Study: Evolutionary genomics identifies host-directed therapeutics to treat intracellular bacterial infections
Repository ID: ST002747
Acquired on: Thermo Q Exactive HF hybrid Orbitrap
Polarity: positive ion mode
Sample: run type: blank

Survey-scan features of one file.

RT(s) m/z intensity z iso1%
236 823.434 1.3e5 1 40
236 688.269 1.1e5 1 41
236 724.340 7.9e4 - -
236 753.356 1.5e5 1 37
236 437.435 1.5e5 1 35
236 758.311 8.5e4 - -
236 683.314 1.9e5 - -
236 457.271 1.6e5 - -
236 661.465 1.1e5 - -
236 459.417 8.2e4 - -
237 454.462 1.6e5 1 34
237 656.510 1.2e5 1 53
237 406.329 1.8e5 1 25
237 660.238 1.4e5 1 32
237 655.283 1.3e5 1 29
237 585.241 8.5e4 - -
237 807.572 7.8e4 1 42
238 420.405 7.1e4 - -
239 776.294 8.1e4 - -
239 685.330 7.5e4 - -
240 398.363 8.9e4 1 31
240 727.340 1.8e5 1 38
241 683.314 2.2e5 1 27
241 791.308 1.3e5 - -
241 724.340 7.2e4 - -
241 786.632 2.3e5 1 50
241 832.334 1.9e5 1 49
241 688.269 1.3e5 1 37
241 732.295 1.2e5 1 44
241 939.596 2.3e5 1 65
241 861.386 1.9e5 1 43
241 875.402 1.5e5 1 45
241 955.569 1.4e5 1 62
241 805.323 7.0e4 - -
241 819.339 6.7e4 - -
242 796.263 3.6e5 1 29
242 609.277 3.8e5 1 34
242 710.397 6.9e4 - -
243 1015.230 1.3e5 1 35
243 781.387 1.2e5 1 39
243 631.259 9.0e4 - -
243 1010.275 1.6e5 1 38
243 608.598 9.6e4 1 59
243 807.573 7.7e4 1 44
243 468.441 9.4e4 - -
243 524.504 9.9e4 1 38
243 594.582 1.2e5 - -
244 455.313 7.1e4 - -
244 612.163 7.1e4 - -
244 685.329 1.3e5 1 37
245 662.253 1.4e5 1 36
245 690.285 1.0e5 1 28
245 485.467 9.6e4 1 34
246 398.363 1.4e5 1 28
246 420.345 8.9e4 1 37
246 678.324 8.7e4 1 36
246 499.484 7.5e4 1 43
247 718.316 4.0e5 1 35
247 683.314 2.8e5 1 30
247 754.390 7.9e4 - -
247 688.269 1.7e5 1 33
247 768.411 6.7e4 - -
247 795.439 3.5e5 1 38
247 724.340 8.1e4 - -
248 725.361 1.6e5 1 51
248 366.373 1.5e5 1 29
248 791.590 2.6e5 - -
248 739.378 2.0e5 1 37
248 767.408 1.3e5 - -
248 738.356 1.1e5 - -
248 484.472 1.1e5 - -
248 962.635 9.7e4 1 62
248 732.273 7.8e4 1 41
248 786.632 2.5e5 1 52
248 876.568 7.1e4 1 57
248 517.345 1.9e5 - -
249 768.602 1.4e5 - -
249 851.465 8.9e4 - -
249 792.594 1.1e5 - -
249 546.488 1.0e5 - -
249 301.794 9.4e4 - -
249 412.415 6.6e4 - -
249 604.449 3.4e5 1 47
249 837.450 9.1e4 1 51
249 618.465 3.5e5 1 42
249 729.355 1.4e5 1 36
249 734.313 1.1e5 1 44
249 767.371 8.1e4 1 44
249 578.413 8.8e4 - -
250 564.397 8.8e4 1 38
251 685.329 9.1e4 1 34
252 690.285 1.3e5 1 29
252 499.483 1.1e5 1 33
252 412.378 2.1e5 1 26
252 513.499 1.2e5 1 27
252 817.259 8.7e4 1 72
252 804.243 6.9e4 - -
252 805.242 6.6e4 1 41
252 776.233 3.1e5 1 69
252 384.384 1.7e5 1 17
252 803.244 8.2e4 - -
253 414.430 1.5e5 1 30
254 398.187 8.2e4 - -
254 741.355 1.2e5 1 33
254 791.308 9.3e4 1 39
254 832.334 9.1e4 - -
255 1024.290 1.2e5 1 46
255 1029.246 1.0e5 1 43
255 746.311 8.5e4 - -
255 683.314 2.2e5 1 32
255 688.269 1.9e5 1 26
256 468.441 1.5e5 1 31
256 309.131 1.2e5 - -
257 435.360 2.2e5 1 27
258 522.465 4.2e5 1 32
258 823.580 1.3e5 1 66
259 604.336 1.3e5 - -
259 800.592 8.4e4 - -
259 587.310 9.3e4 - -
259 791.308 1.0e5 - -
259 645.363 8.0e4 - -
259 688.430 3.1e5 - -
260 796.263 1.2e5 - -
260 725.361 8.6e4 1 37
260 675.418 1.3e5 - -
262 609.292 8.0e4 - -
262 674.414 2.9e5 - -
262 689.433 1.4e5 - -
262 690.284 1.0e5 1 31
263 562.483 1.9e5 - -
263 865.481 1.1e5 1 58
263 603.510 1.5e5 - -
263 781.387 1.2e5 1 36
263 851.465 1.0e5 1 60
263 427.378 8.1e4 - -
264 567.439 8.1e4 - -
264 796.263 1.4e5 1 38
264 563.486 7.9e4 1 41
264 774.280 6.9e4 - -
264 449.360 9.4e4 - -
264 791.308 1.7e5 1 30
264 468.441 6.8e4 - -
265 823.580 1.7e5 1 49
265 301.789 8.9e4 - -
265 444.405 7.2e4 - -
265 259.152 1.1e5 - -
266 716.300 1.4e5 1 37
266 800.592 9.4e4 - -
266 711.345 2.1e5 1 32
266 874.274 6.8e4 - -
267 528.499 2.1e5 - -
267 448.349 1.2e5 - -
267 301.793 8.2e4 - -
267 526.483 7.6e4 - -
267 425.365 2.9e5 - -
267 249.254 2.0e5 - -
267 534.452 1.4e5 1 36
267 395.388 7.7e4 - -
267 328.176 7.3e4 - -
267 447.345 3.8e5 - -
267 618.227 9.9e4 - -
268 874.557 2.3e5 1 53
268 1038.306 1.5e5 - -
268 683.313 3.1e5 1 27
268 688.269 2.1e5 1 34
268 570.545 9.1e4 1 44
268 469.329 1.7e5 - -
268 575.501 9.2e4 1 40
268 611.573 8.6e4 - -
268 414.421 7.6e4 - -
268 613.272 2.8e5 1 29
268 548.467 1.2e5 - -
268 1043.261 8.0e4 - -
268 235.238 1.7e5 1 19
268 1039.309 7.4e4 - -
269 529.502 7.7e4 - -
269 713.361 1.1e5 1 39
269 470.457 9.6e4 1 25
269 482.457 3.9e5 1 34
269 718.315 7.0e4 - -
270 704.522 1.5e5 1 43
270 354.373 7.9e4 - -
270 755.371 1.9e5 1 38
270 760.326 1.2e5 - -
271 711.345 2.0e5 1 38
271 796.263 9.3e4 1 36
271 791.307 1.6e5 1 35
271 287.149 8.1e4 - -
272 716.300 1.5e5 1 36
272 809.418 8.6e4 - -
272 752.371 8.4e4 - -
272 1226.807 9.5e4 1 85
272 479.482 9.2e4 1 44
273 434.360 1.7e5 - -
273 496.509 1.6e5 1 36
273 501.464 8.3e4 - -
273 412.378 7.5e4 - -
275 730.538 1.5e5 1 51
275 808.569 9.5e4 - -
275 706.280 9.0e4 - -
275 637.308 3.6e5 1 28
275 724.412 9.6e4 - -
275 659.290 8.1e4 - -
276 781.405 1.9e5 - -
276 686.179 1.6e5 1 46
276 562.450 8.3e4 - -
276 434.421 1.0e5 - -
276 688.269 8.9e4 - -
277 874.540 4.0e5 - -
277 767.408 2.3e5 1 39
277 576.466 1.9e5 1 34
277 604.496 1.9e5 1 33
277 753.392 1.5e5 1 49
277 713.361 1.5e5 1 33
277 426.394 1.3e5 1 31
277 718.316 1.2e5 1 40
277 766.387 1.2e5 - -
277 569.364 1.1e5 - -
277 760.305 9.3e4 - -
277 516.426 6.9e4 1 46
277 241.222 6.7e4 - -
277 746.347 3.4e5 1 39
277 690.285 2.6e5 1 30
277 830.577 2.4e5 1 50
277 782.419 9.3e4 - -
277 575.445 8.8e4 - -
277 503.455 7.8e4 - -
277 796.564 3.9e5 1 47
277 481.473 1.2e5 - -
277 717.425 9.4e4 - -
277 706.355 6.7e4 - -
278 875.544 1.9e5 1 39
278 795.439 1.8e5 1 43
278 712.470 1.4e5 - -
278 514.410 1.3e5 - -
278 251.047 7.7e4 - -
278 846.597 6.7e4 - -
278 301.792 1.3e5 - -
278 752.371 8.8e4 - -
278 711.345 2.8e5 1 37
278 716.300 2.0e5 1 41
278 959.518 1.1e5 1 49
279 636.629 9.5e4 - -
279 865.480 6.8e4 - -
279 762.343 1.1e5 - -
279 650.644 8.4e4 1 57
279 764.574 7.8e4 - -
280 757.386 1.2e5 - -
280 399.308 7.8e4 - -
280 851.252 2.4e5 - -
280 892.278 1.0e5 1 79
280 796.263 7.3e4 - -
280 877.262 7.4e4 1 86
281 850.251 2.6e5 - -
281 648.523 1.3e5 1 36
281 634.507 1.1e5 1 44
281 853.249 9.2e4 1 62
281 1138.755 9.3e4 1 72
282 513.507 2.5e5 - -
282 852.250 1.8e5 - -
282 891.276 9.7e4 - -
282 427.397 7.4e4 - -
282 884.497 6.8e4 1 66
282 368.389 9.4e4 - -
282 777.538 4.2e5 1 44
282 799.520 2.5e5 1 45
282 527.514 1.2e5 - -
282 979.763 1.1e5 - -
282 443.420 1.0e5 - -
282 426.394 1.9e5 - -
282 448.376 1.1e5 - -
282 754.550 6.9e4 - -
283 1052.321 1.2e5 1 42
283 821.501 6.6e4 1 44
283 484.447 6.5e4 - -
283 808.566 1.2e5 - -
283 1057.276 7.7e4 1 52
283 329.246 1.0e5 - -
283 359.240 7.6e4 - -
283 809.570 6.8e4 - -
284 978.760 1.7e5 - -
284 332.290 1.8e5 - -
284 718.316 1.6e5 1 37
284 713.360 1.2e5 1 34
285 734.311 6.7e4 - -
285 729.355 6.7e4 - -
286 983.715 8.9e4 1 84
286 1019.787 1.3e5 1 65
286 794.548 1.1e5 1 51
286 315.231 6.9e4 - -
287 423.283 1.3e5 1 33
287 502.421 1.1e5 - -
287 432.296 9.7e4 - -
287 346.333 6.6e4 - -
287 279.180 6.6e4 - -
287 459.354 3.6e5 1 27
287 763.536 3.0e5 - -
287 614.409 2.6e5 - -
287 1501.140 1.9e5 1 71
287 769.386 1.2e5 1 46
287 562.402 1.2e5 - -
287 774.342 1.1e5 - -
287 846.482 1.1e5 - -
287 845.486 1.1e5 - -
287 385.379 7.5e4 - -
287 1528.077 3.8e5 1 74
287 829.665 3.7e5 1 39
287 488.406 1.6e5 - -
287 773.601 1.2e5 - -
287 334.199 1.2e5 - -
287 795.438 1.2e5 1 40
287 471.452 8.4e4 - -
287 848.494 8.3e4 1 47
287 472.411 7.5e4 - -
287 616.408 7.4e4 - -
287 725.361 6.9e4 - -
287 1505.086 6.8e4 - -
287 399.346 6.8e4 - -
288 843.681 4.1e5 1 48
288 1506.095 3.7e5 1 84
288 569.541 3.4e5 - -
288 1550.059 3.1e5 1 79
288 863.634 2.7e5 1 38
288 780.513 1.7e5 1 52
288 716.300 1.4e5 1 49
288 741.555 1.3e5 - -
288 787.617 1.1e5 1 48
288 781.422 9.9e4 - -
288 922.499 9.2e4 - -
288 280.263 7.7e4 - -
288 502.316 7.0e4 - -
288 1484.112 6.9e4 - -
288 428.129 6.8e4 - -
288 663.522 6.6e4 - -
288 400.269 6.6e4 - -
288 784.564 6.5e4 - -
288 711.345 3.2e5 1 30
288 854.512 2.4e5 1 47
288 844.483 1.9e5 - -
288 802.498 1.2e5 1 53
288 815.649 7.2e4 1 65
288 376.233 7.1e4 - -
288 785.519 1.6e5 - -
288 956.479 1.1e5 1 40
288 759.223 7.5e4 - -
288 649.506 7.3e4 - -
288 227.206 7.1e4 - -
288 928.454 6.7e4 - -
288 752.371 6.6e4 - -
288 374.254 6.6e4 - -
289 541.530 1.6e5 1 30
289 440.410 2.5e5 1 32
289 527.514 1.6e5 1 34
289 929.460 1.3e5 - -
289 301.797 9.8e4 - -
289 767.552 8.2e4 - -
289 906.479 7.0e4 - -
289 445.338 6.9e4 - -
289 538.519 7.2e4 - -
290 412.415 1.7e5 1 34
291 753.392 8.0e4 - -
292 725.557 8.7e4 - -
292 354.160 9.2e4 - -
293 496.472 1.0e5 - -
294 524.306 8.9e4 - -
294 328.011 8.6e4 - -
295 780.402 1.5e5 1 51
295 271.145 1.3e5 - -
295 850.444 1.1e5 - -
295 388.317 7.2e4 - -
296 1129.447 3.3e5 1 91
296 334.198 3.0e5 - -
296 896.603 2.5e5 - -
296 803.117 2.4e5 2 79
296 603.509 1.8e5 - -
296 239.149 1.5e5 - -
296 858.602 1.2e5 - -
296 324.202 2.5e5 - -
296 414.313 2.3e5 - -
296 462.306 2.2e5 - -
296 308.207 2.1e5 - -
296 437.257 2.1e5 - -
296 283.175 1.9e5 - -
296 740.011 1.7e5 - -
296 790.108 1.6e5 - -
296 615.410 1.5e5 - -
296 460.357 1.4e5 - -
296 832.096 1.4e5 - -
296 352.246 1.1e5 - -
296 545.456 1.1e5 - -
296 736.634 3.0e5 - -
296 230.175 2.9e5 - -
296 738.266 2.9e5 - -
296 739.789 2.3e5 - -
296 368.228 2.2e5 - -
296 388.800 2.1e5 - -
296 312.217 1.6e5 - -
296 1226.806 1.6e5 - -
296 300.201 1.5e5 - -
296 642.629 1.5e5 - -
